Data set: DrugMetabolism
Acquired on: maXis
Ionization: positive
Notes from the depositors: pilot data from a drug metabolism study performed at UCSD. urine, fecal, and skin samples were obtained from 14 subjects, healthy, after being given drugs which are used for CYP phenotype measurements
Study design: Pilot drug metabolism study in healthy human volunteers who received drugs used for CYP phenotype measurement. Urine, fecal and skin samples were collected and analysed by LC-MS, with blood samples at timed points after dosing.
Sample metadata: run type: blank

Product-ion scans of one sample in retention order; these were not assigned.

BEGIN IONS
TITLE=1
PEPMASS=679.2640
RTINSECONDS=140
365.1364 100
337.1069 38
366.1376 26
338.1073 10
546.5005 5
367.1552 4
489.9253 3
269.9797 3
478.8774 3
582.1122 3
548.2786 3
554.2704 3
276.1145 3
538.0128 3
205.0208 2
299.0829 2
365.7444 2
274.9996 2
END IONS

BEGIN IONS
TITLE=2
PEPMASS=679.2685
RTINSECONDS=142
365.1373 100
337.1029 46
366.1359 27
338.1088 21
337.0611 4
596.4753 4
195.0117 4
367.1478 3
477.7212 3
656.4165 3
373.0719 3
583.7839 3
585.9360 3
433.9204 3
622.0507 3
105.0305 3
201.0863 3
365.0759 3
END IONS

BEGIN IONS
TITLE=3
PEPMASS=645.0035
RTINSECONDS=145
645.0123 100
434.2527 62
331.0435 47
287.1113 41
334.0960 40
520.4410 38
584.9744 38
143.1141 37
398.9891 36
579.0934 36
150.0478 35
500.9801 35
267.0587 33
315.1263 33
565.4489 33
193.9491 31
399.0934 31
478.4026 29
END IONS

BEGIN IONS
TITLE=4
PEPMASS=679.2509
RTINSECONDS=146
365.1372 100
337.1054 40
366.1388 18
338.1096 15
584.9083 6
287.9895 4
490.9003 4
342.1617 4
367.1412 3
438.8223 3
365.0577 3
452.2836 3
479.3557 3
493.4330 3
494.1152 3
339.1208 3
575.3281 3
584.1619 3
END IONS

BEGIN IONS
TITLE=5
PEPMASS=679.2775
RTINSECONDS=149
365.1385 100
337.1030 46
366.1335 27
338.1054 18
432.5006 4
339.1167 4
485.0869 4
296.0492 4
498.4845 4
391.0245 4
471.9928 3
566.8261 3
516.4630 3
592.0413 3
367.1388 3
596.0074 3
243.1049 3
493.0001 3
END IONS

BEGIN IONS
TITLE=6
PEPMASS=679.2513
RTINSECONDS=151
365.1369 100
337.1067 45
338.1109 13
366.1406 12
339.1104 3
367.1356 3
337.3251 2
407.0623 2
560.5539 2
542.9549 2
562.6408 2
405.0101 2
586.8318 2
367.1838 2
597.4967 2
517.0004 2
243.0980 2
531.0373 2
END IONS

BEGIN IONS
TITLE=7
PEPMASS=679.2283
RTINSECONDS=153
365.1351 100
337.1026 71
366.1360 21
338.1016 9
613.2340 4
367.1557 4
291.9601 4
453.1490 3
305.1284 3
466.5439 3
431.1583 3
307.8445 3
521.6535 3
412.9334 2
583.0600 2
317.0358 2
489.0287 2
559.0070 2
END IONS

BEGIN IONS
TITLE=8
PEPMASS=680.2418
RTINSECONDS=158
365.1372 100
337.1039 46
338.1106 12
367.1420 7
366.1428 5
363.3855 3
327.0500 3
482.5479 3
205.0803 3
668.9016 3
344.7910 2
366.1990 2
677.6885 2
405.0328 2
368.1475 2
377.9853 2
405.0703 2
457.4155 2
END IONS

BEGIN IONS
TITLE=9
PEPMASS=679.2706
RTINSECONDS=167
365.1367 100
337.1039 58
366.1390 29
338.1117 15
662.4003 4
482.9899 4
529.5817 4
339.0130 3
508.8307 3
584.4318 3
426.9182 3
473.3900 3
584.3553 3
586.0996 3
489.4448 3
522.0651 3
303.6809 3
309.8924 3
END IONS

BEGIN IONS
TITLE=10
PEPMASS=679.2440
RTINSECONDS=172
365.1365 100
337.1054 59
366.1393 23
338.1058 11
367.1433 9
489.3853 4
368.1614 3
163.0780 3
580.3965 3
365.0800 3
578.1491 3
300.9916 3
449.0054 3
331.9992 3
482.7894 3
317.0087 2
327.8811 2
373.0850 2
END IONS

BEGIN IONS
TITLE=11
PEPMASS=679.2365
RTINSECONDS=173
365.1363 100
337.1047 50
366.1427 22
338.1039 11
367.1435 8
421.2287 3
532.5362 3
486.0528 3
668.8057 3
546.1267 2
563.1579 2
481.5089 2
629.6942 2
442.7690 2
357.1049 2
441.0427 2
468.8653 2
569.3248 2
END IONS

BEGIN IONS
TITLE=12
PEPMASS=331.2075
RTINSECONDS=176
149.0572 100
331.2085 35
150.0605 17
329.1984 11
183.0031 9
310.9106 9
272.9769 8
193.0814 7
307.0258 7
271.1793 7
119.0462 6
308.8973 5
265.0749 5
149.0172 5
258.8641 4
END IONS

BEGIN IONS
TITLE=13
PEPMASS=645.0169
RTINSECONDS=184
337.1043 100
645.0153 83
149.0603 58
564.0460 56
338.1065 55
404.9513 47
338.9294 44
333.0361 40
276.8650 37
365.1398 35
511.1441 35
535.9718 35
468.9256 32
472.8628 32
163.1089 29
496.0060 29
510.9627 29
229.0813 28
END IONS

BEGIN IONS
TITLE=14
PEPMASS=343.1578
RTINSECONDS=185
163.0716 100
105.0295 16
164.0783 10
287.0085 5
341.2688 5
246.0760 5
307.2412 4
266.0998 3
286.9738 3
299.0107 3
341.1403 3
123.1137 3
149.0654 3
247.9561 3
262.0096 3
296.1137 3
164.9770 3
192.9214 3
END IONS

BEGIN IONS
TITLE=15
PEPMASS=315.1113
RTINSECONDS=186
149.0572 100
105.0300 12
150.0603 11
137.0090 2
150.0400 2
280.8907 1
221.0361 1
149.0137 1
292.9267 1
215.0602 1
END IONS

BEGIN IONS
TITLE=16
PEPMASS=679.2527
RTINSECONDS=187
365.1379 100
337.1042 61
366.1378 20
338.1097 15
367.1422 5
243.0976 3
337.0284 3
493.0229 3
165.9754 3
617.9578 3
521.3500 2
554.0286 2
622.0168 2
517.1755 2
555.9421 2
592.7238 2
269.0262 2
638.6790 2
END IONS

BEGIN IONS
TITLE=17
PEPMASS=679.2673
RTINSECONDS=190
365.1364 100
337.1049 51
366.1406 38
338.1086 9
367.1419 3
365.0189 3
425.0948 3
590.2950 3
534.7991 3
309.0203 3
463.2704 3
366.0493 2
584.2125 2
590.9166 2
643.6589 2
244.9861 2
397.3330 2
493.7567 2
END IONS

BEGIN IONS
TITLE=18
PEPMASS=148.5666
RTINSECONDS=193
105.0310 100
113.0962 21
114.0196 16
131.9268 13
142.9983 13
121.0249 10
END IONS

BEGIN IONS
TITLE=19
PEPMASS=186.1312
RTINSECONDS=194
163.1112 100
181.1236 52
145.1026 31
181.9492 18
149.0124 16
127.0889 15
132.9567 11
181.1471 10
171.0734 9
79.0157 8
162.9830 7
164.1180 7
169.9795 7
145.9255 7
81.0652 7
97.0206 7
107.0360 7
75.0202 6
END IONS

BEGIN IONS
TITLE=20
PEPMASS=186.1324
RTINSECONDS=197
163.1140 100
186.1312 41
181.1224 33
127.0920 27
145.1001 21
181.9495 16
75.0194 13
163.9392 13
164.1152 13
79.0158 11
145.9179 9
164.0603 9
143.9554 8
146.1005 8
183.9812 8
180.0135 7
99.0593 7
137.0054 7
END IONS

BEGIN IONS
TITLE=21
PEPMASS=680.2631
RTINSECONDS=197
365.1371 100
337.1022 52
366.1404 20
338.1043 7
367.1465 5
366.1058 4
337.0636 3
648.5109 3
381.9920 2
430.3622 2
485.0516 2
677.8741 2
597.9233 2
130.9969 2
394.4547 2
402.0395 2
445.0480 2
576.5008 2
END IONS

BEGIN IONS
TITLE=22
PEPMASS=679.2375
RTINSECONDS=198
365.1365 100
337.1049 48
366.1391 22
338.1062 11
367.1400 4
544.9547 3
365.6577 3
337.1487 2
518.6990 2
368.1441 2
251.1244 2
548.0075 2
328.8450 2
634.3227 2
258.2285 2
285.0285 2
339.1134 2
364.0724 2
END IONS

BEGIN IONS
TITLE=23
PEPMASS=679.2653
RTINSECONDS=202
365.1353 100
337.1043 56
366.1456 13
338.1056 6
367.1345 5
365.0774 3
472.8909 3
641.2968 3
342.9715 2
365.9865 2
598.0348 2
489.8286 2
606.7899 2
658.1294 2
488.1277 2
179.0010 2
239.0951 2
314.1082 2
END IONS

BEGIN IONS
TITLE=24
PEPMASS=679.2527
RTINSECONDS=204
365.1366 100
337.1038 36
366.1337 16
338.1099 10
332.9796 2
591.1968 2
460.3931 2
576.8667 2
488.7137 2
443.9218 2
341.0673 2
552.3965 2
627.9490 2
352.0226 2
367.1395 2
631.1541 2
341.0225 2
365.8953 2
END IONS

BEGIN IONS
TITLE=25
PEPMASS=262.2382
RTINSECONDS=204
209.1229 100
228.9944 87
198.9946 81
210.9897 78
241.9265 78
200.9811 72
190.9582 69
249.0686 69
256.2603 62
215.0186 59
186.9840 50
END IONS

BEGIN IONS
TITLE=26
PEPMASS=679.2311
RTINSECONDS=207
365.1360 100
337.1037 45
366.1398 23
338.0998 10
563.9827 3
608.7720 3
367.1535 3
256.8778 3
163.0775 3
282.1166 3
476.9057 3
613.6099 3
333.9597 2
581.4131 2
576.0017 2
614.5573 2
632.0088 2
617.7097 2
END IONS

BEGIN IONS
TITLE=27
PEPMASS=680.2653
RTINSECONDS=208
365.1362 100
337.1054 52
366.1383 13
338.1147 7
367.1452 5
155.1002 4
267.1675 3
509.6806 3
263.0730 3
460.4921 3
509.0690 2
604.9888 2
133.9682 2
488.0552 2
647.9541 2
229.0328 2
508.9693 2
570.6493 2
END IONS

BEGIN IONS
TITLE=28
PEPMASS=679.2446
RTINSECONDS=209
365.1339 100
337.1035 58
366.1437 24
338.1066 18
367.1498 9
339.1047 5
546.5338 3
592.9424 3
450.2502 3
455.0101 3
645.9343 3
385.0160 3
522.0126 3
250.1756 3
433.8898 3
366.6801 3
547.0487 3
315.0666 2
END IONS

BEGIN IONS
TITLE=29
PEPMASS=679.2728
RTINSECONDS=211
365.1368 100
337.1033 61
366.1406 25
338.1082 13
453.4331 5
658.4513 4
621.8912 4
569.6284 4
578.3554 3
535.1907 3
151.0026 3
260.7911 3
268.8392 3
340.0676 3
339.0911 3
597.0049 3
169.0195 2
367.1497 2
END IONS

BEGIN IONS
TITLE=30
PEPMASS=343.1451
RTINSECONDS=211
163.0726 100
105.0296 36
164.0796 31
309.8474 8
283.0230 8
300.0339 7
123.1228 6
300.1495 6
208.0154 6
238.8690 6
164.9799 6
309.0251 5
268.0269 5
282.3178 5
285.0657 5
106.0234 5
323.0510 5
295.9962 4
END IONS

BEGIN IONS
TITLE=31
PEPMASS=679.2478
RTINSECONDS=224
365.1366 100
337.1019 52
366.1362 17
338.1052 11
367.1435 6
563.9901 4
365.0689 3
337.0381 3
335.1917 3
343.2095 3
523.9936 3
453.0179 3
491.7894 3
614.0231 3
242.9738 2
501.6538 2
598.9955 2
286.1640 2
END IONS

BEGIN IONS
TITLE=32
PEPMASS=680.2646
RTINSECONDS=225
365.1350 100
337.1030 59
366.1379 25
338.1055 12
367.1430 11
611.0014 4
417.0009 4
197.0065 3
522.3744 3
365.8883 3
189.1688 3
232.9012 3
587.0572 3
622.0266 3
259.1557 3
314.2260 2
346.9736 2
574.0079 2
END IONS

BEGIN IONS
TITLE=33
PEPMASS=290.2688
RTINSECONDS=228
290.2722 100
242.2500 23
258.1279 12
237.9947 11
197.9926 10
189.0233 9
233.0700 8
285.1994 8
253.0151 7
189.1256 7
219.0645 7
221.0125 7
270.9413 6
245.1009 5
213.0451 5
179.0592 5
END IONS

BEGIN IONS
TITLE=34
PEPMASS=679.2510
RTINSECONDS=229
365.1357 100
337.1033 54
338.1108 22
366.1389 21
337.0400 10
495.8990 6
337.0677 4
511.1400 4
588.2216 4
366.8186 3
390.0175 3
367.1552 3
509.9033 3
226.9412 3
359.0272 3
366.0570 3
586.8969 3
555.0037 3
END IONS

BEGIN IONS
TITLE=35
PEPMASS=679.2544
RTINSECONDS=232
365.1369 100
337.1027 44
366.1405 28
338.1105 6
607.8751 4
569.5683 3
367.1466 3
364.1810 3
421.2580 3
151.1082 3
151.0057 3
286.8747 3
558.8925 3
593.9808 3
671.7568 3
428.7681 2
589.0240 2
604.9081 2
END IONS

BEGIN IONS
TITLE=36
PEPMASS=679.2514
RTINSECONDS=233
365.1368 100
337.1035 55
366.1408 18
338.1045 14
367.1374 9
622.0308 3
243.0957 3
515.9078 3
577.4462 3
583.5419 3
650.9673 2
393.9727 2
588.0942 2
594.5402 2
598.5067 2
341.0969 2
421.0826 2
534.4889 2
END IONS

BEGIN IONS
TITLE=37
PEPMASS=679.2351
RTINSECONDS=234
365.1364 100
337.1036 42
366.1414 24
338.1036 10
225.1514 4
212.1261 3
613.0465 3
485.4470 3
591.9631 3
440.4633 3
339.1121 3
373.1218 3
468.9807 3
479.9649 3
143.0710 2
338.2122 2
498.3026 2
534.9443 2
END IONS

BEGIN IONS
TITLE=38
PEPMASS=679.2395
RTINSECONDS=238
365.1347 100
337.1031 42
366.1386 20
338.1081 9
367.1391 5
664.5439 4
409.0468 3
573.8858 3
113.9813 3
251.9374 3
369.2809 3
400.0744 3
405.0116 3
534.0788 2
504.4557 2
545.3797 2
558.9630 2
574.5004 2
END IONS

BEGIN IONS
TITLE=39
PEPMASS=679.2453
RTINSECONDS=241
365.1368 100
337.1061 41
366.1414 28
338.1128 10
365.0870 5
586.1182 4
474.0154 4
335.2239 3
664.8528 3
503.9468 3
573.4767 3
654.6893 3
637.0744 3
640.9862 3
448.8449 3
105.0304 2
617.0333 2
290.9696 2
END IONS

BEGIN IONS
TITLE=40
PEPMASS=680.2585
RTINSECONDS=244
365.1377 100
337.1042 34
366.1408 14
338.1073 8
367.1439 5
243.1027 2
211.0201 2
365.0432 2
557.8941 2
339.1230 2
518.9356 2
412.9788 2
481.1568 2
536.0628 2
553.5677 2
341.0181 2
581.0636 2
337.1594 2
END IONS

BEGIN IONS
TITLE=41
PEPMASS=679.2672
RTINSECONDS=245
365.1388 100
337.1051 50
366.1422 28
338.1037 11
488.5595 4
365.7308 3
420.1402 3
597.5256 3
373.0384 3
441.0710 3
616.9827 3
493.8884 3
582.1724 3
387.8809 2
595.9939 2
644.0891 2
289.1418 2
585.3438 2
END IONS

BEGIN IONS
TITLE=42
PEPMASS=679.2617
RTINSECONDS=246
365.1366 100
337.1052 39
366.1398 31
338.1088 13
599.3123 4
470.4857 3
622.0341 3
585.5197 2
367.1759 2
480.0264 2
582.9805 2
499.2083 2
532.0591 2
576.0281 2
525.9839 2
567.8608 2
642.7105 2
417.0091 2
END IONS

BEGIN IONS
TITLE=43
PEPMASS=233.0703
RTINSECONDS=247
218.0662 100
209.0636 42
105.0307 36
125.9836 29
189.0408 28
181.0541 27
215.0242 26
210.0005 21
END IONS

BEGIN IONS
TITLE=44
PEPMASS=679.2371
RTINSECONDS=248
365.1351 100
337.1034 41
366.1423 21
338.1062 10
366.1082 3
542.3153 3
367.1491 3
485.0630 2
601.9146 2
389.7516 2
634.0255 2
593.5552 2
337.0663 2
522.0642 2
628.0225 2
205.1601 2
341.0550 2
432.3782 2
END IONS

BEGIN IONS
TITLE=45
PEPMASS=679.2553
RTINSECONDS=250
365.1363 100
337.1056 49
366.1381 17
338.1051 10
541.0153 3
484.5367 3
574.1328 3
476.4795 3
659.1011 3
129.0724 2
566.5040 2
299.1898 2
546.0833 2
476.9902 2
485.0730 2
504.2589 2
589.5417 2
297.0882 2
END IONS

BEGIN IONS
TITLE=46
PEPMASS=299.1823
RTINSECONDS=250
299.1835 100
253.1813 14
297.0909 4
212.9752 4
277.1107 4
275.0688 4
267.9469 4
297.1820 4
130.9926 3
289.1005 3
202.1150 3
286.9407 3
105.0246 3
271.9367 3
271.0768 3
260.0025 2
263.0784 2
296.0287 2
END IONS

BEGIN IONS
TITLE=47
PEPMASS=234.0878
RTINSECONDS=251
159.0957 100
212.0527 59
109.0995 53
135.9404 43
177.9986 41
105.0278 39
191.0906 39
223.0529 39
190.0806 37
211.9289 35
END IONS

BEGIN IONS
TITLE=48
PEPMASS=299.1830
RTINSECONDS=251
299.1822 100
253.1717 8
130.9975 8
229.0724 6
284.2821 6
283.0196 5
END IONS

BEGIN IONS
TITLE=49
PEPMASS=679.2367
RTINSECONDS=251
365.1371 100
337.1057 60
366.1408 26
338.1038 10
339.1137 5
367.1454 4
382.0078 4
335.7296 3
525.0190 3
636.8221 3
393.0364 3
390.9981 3
392.0828 3
409.0797 3
677.1583 3
164.0649 3
359.7354 3
365.6619 3
END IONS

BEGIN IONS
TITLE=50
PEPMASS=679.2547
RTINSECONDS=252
365.1355 100
337.1024 41
366.1368 28
338.1099 4
426.4655 3
623.2138 3
367.1372 2
559.9246 2
579.2371 2
629.6082 2
208.9110 2
241.2028 2
149.0519 2
368.0895 2
466.4553 2
409.0550 2
498.0018 2
499.6674 2
END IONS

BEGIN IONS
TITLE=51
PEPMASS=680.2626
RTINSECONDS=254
365.1371 100
337.1053 64
366.1392 15
338.1004 12
367.1405 6
607.9864 4
339.1080 4
470.3783 4
172.0903 3
392.2133 3
427.1203 3
587.5728 3
367.2007 3
622.0419 3
105.0266 2
368.1505 2
267.0902 2
340.2939 2
END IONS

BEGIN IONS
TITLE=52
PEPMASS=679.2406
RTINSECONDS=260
365.1366 100
337.1054 58
366.1420 24
338.1041 7
367.1414 4
278.1688 4
636.9102 3
482.5435 3
155.0130 3
335.0046 3
216.9252 3
388.9864 3
526.0811 2
578.8157 2
600.0427 2
98.0924 2
409.0432 2
533.7689 2
END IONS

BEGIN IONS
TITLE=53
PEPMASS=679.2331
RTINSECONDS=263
365.1368 100
337.1032 51
366.1394 25
338.1146 10
367.1239 4
365.0924 4
566.0168 3
584.8450 3
363.6672 3
622.0281 3
367.1742 2
454.9672 2
337.0643 2
632.3484 2
635.1124 2
432.8044 2
445.2846 2
559.0209 2
END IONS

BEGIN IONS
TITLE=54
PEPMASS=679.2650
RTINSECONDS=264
365.1375 100
337.1048 58
366.1406 27
338.1104 8
367.1451 5
468.9989 4
337.1501 3
173.0774 2
675.9984 2
398.9790 2
453.8863 2
656.5356 2
385.1913 2
192.9987 2
368.1351 2
677.1264 2
339.0834 2
584.4086 2
END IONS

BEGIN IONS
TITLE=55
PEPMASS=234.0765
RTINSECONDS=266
200.9816 100
168.9392 79
107.9269 47
END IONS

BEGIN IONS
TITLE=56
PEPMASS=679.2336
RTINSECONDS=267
365.1360 100
337.1042 46
366.1402 29
338.1111 6
367.1419 5
553.4319 3
271.1301 3
337.0417 2
589.1014 2
403.0161 2
401.0736 2
430.9897 2
339.1050 2
430.0410 2
482.9698 2
592.1075 2
641.1273 2
451.0123 2
END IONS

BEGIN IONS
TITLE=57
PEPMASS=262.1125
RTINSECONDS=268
169.9866 100
177.9441 68
237.9328 61
185.0306 42
219.1822 42
END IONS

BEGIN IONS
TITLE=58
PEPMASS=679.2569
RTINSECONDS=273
365.1354 100
337.1048 33
366.1388 19
338.1115 5
365.1802 4
367.1384 3
653.0526 2
372.0660 2
603.1389 2
304.0059 2
339.1075 2
485.9563 2
353.0938 2
400.0127 2
271.1117 1
304.1616 1
401.0161 1
363.1833 1
END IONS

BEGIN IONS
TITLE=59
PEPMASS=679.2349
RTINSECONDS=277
365.1367 100
337.1034 40
366.1412 30
338.1104 13
288.9467 3
451.2412 2
369.2775 2
546.9835 2
231.0509 2
546.5258 2
166.9756 2
339.1116 2
252.9000 2
645.2168 2
191.0238 1
492.9945 1
469.8992 1
657.8522 1
END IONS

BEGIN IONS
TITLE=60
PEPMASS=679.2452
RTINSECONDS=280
365.1359 100
337.1063 41
366.1387 18
338.1071 7
367.1445 6
166.9699 3
655.3531 3
353.2768 3
553.0413 3
363.1803 2
265.1462 2
419.2058 2
233.0775 2
365.0507 2
471.5588 2
364.3340 2
177.0095 2
407.0551 2
END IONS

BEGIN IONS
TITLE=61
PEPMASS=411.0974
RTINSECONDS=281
411.0947 100
267.0622 15
169.0523 10
261.1353 10
253.0695 10
229.0334 9
149.0635 9
157.0807 9
202.0042 9
279.2185 9
388.1058 9
145.0417 8
371.0504 8
223.0527 7
299.0345 7
156.9950 7
350.3145 7
406.1854 6
END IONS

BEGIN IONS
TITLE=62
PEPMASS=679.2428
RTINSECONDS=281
365.1362 100
337.1036 53
366.1441 38
338.1072 18
370.7193 3
177.1167 3
489.1000 3
166.0805 2
365.0690 2
543.3242 2
643.4316 2
367.1565 2
653.2533 2
472.1764 2
585.0970 2
640.4258 2
430.0466 2
623.0989 2
END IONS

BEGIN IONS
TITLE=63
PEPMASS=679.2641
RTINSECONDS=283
365.1365 100
337.1041 39
366.1386 27
338.1071 18
296.1119 5
367.1281 4
337.1519 3
140.9797 3
318.9671 3
339.1200 3
578.0555 3
481.1977 3
364.9861 3
591.8336 3
339.1966 2
163.0689 2
371.2300 2
540.4658 2
END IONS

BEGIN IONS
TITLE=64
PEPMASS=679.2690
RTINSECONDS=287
365.1346 100
337.1062 52
366.1400 14
338.1081 7
367.1402 4
155.1091 3
664.0583 3
324.0555 3
325.2700 3
336.7222 2
342.9105 2
553.0761 2
676.8513 2
231.0529 2
446.9964 2
223.0859 2
404.0318 2
641.3602 2
END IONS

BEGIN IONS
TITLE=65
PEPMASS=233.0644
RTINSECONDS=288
105.0346 100
192.9789 92
150.9294 65
167.9478 51
215.0184 46
163.1504 43
197.0077 43
END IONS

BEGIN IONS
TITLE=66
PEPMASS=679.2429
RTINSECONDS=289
365.1354 100
337.1076 52
366.1381 30
338.1075 12
599.6575 4
468.0743 4
367.1347 3
354.0230 3
365.8863 3
369.1929 3
410.0189 3
367.1837 2
463.1553 2
223.0478 2
495.0386 2
524.9833 2
139.9652 2
335.1886 2
END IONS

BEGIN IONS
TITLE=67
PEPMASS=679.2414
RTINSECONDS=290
365.1377 100
337.1037 42
366.1397 29
338.1109 12
367.1394 5
522.9351 3
177.0115 3
366.1851 3
337.1468 3
366.0753 2
399.0753 2
612.9182 2
676.4194 2
585.1152 2
508.2643 2
199.1237 2
338.6644 2
237.1442 2
END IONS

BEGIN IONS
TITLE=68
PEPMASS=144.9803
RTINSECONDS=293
121.9610 100
131.9589 18
123.9652 11
144.9787 11
84.9566 8
122.9657 7
117.9501 5
133.9620 5
END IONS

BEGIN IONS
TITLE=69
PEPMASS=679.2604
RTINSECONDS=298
365.1356 100
337.1036 55
366.1386 32
338.1076 14
365.0798 3
123.0798 3
367.1357 3
339.1182 2
366.0722 2
187.1471 1
223.0556 1
311.2979 1
361.1299 1
372.9554 1
165.0054 1
243.0908 1
369.1582 1
383.0962 1
END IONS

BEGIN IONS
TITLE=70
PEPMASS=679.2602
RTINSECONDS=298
365.1361 100
337.1068 54
366.1372 23
338.1098 14
366.0992 3
367.1458 2
364.0337 2
337.0520 2
506.4956 2
367.1656 2
354.9999 2
184.0771 2
543.6264 2
637.9350 2
341.1547 2
163.0609 1
339.1207 1
472.2404 1
END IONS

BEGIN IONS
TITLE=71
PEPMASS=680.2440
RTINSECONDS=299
365.1367 100
337.1036 49
366.1398 26
338.1083 6
339.1114 3
418.8907 3
397.1855 2
365.0573 2
357.2238 2
364.6568 2
237.0491 2
336.3377 2
367.1735 2
495.2220 2
613.2484 2
335.1490 2
338.0568 2
243.0976 1
END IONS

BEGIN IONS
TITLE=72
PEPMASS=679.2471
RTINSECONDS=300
365.1375 100
337.1068 80
366.1388 30
338.1089 11
339.1145 4
317.0431 3
367.1414 3
658.4677 2
351.2561 2
252.0923 2
345.2020 2
339.1835 2
599.4050 2
630.2766 2
337.0412 2
647.2144 2
361.2416 2
247.9593 2
END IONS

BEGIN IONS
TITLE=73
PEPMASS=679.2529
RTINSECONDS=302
365.1364 100
337.1012 42
366.1382 20
338.1082 17
367.1401 5
365.0916 4
339.1111 3
342.2655 2
406.1595 1
337.1964 1
367.1734 1
525.1676 1
366.9052 1
514.6146 1
366.3021 1
367.2786 1
419.3120 1
END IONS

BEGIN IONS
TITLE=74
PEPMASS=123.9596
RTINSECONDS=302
124.0836 100
123.0870 12
124.0360 8
123.0557 7
END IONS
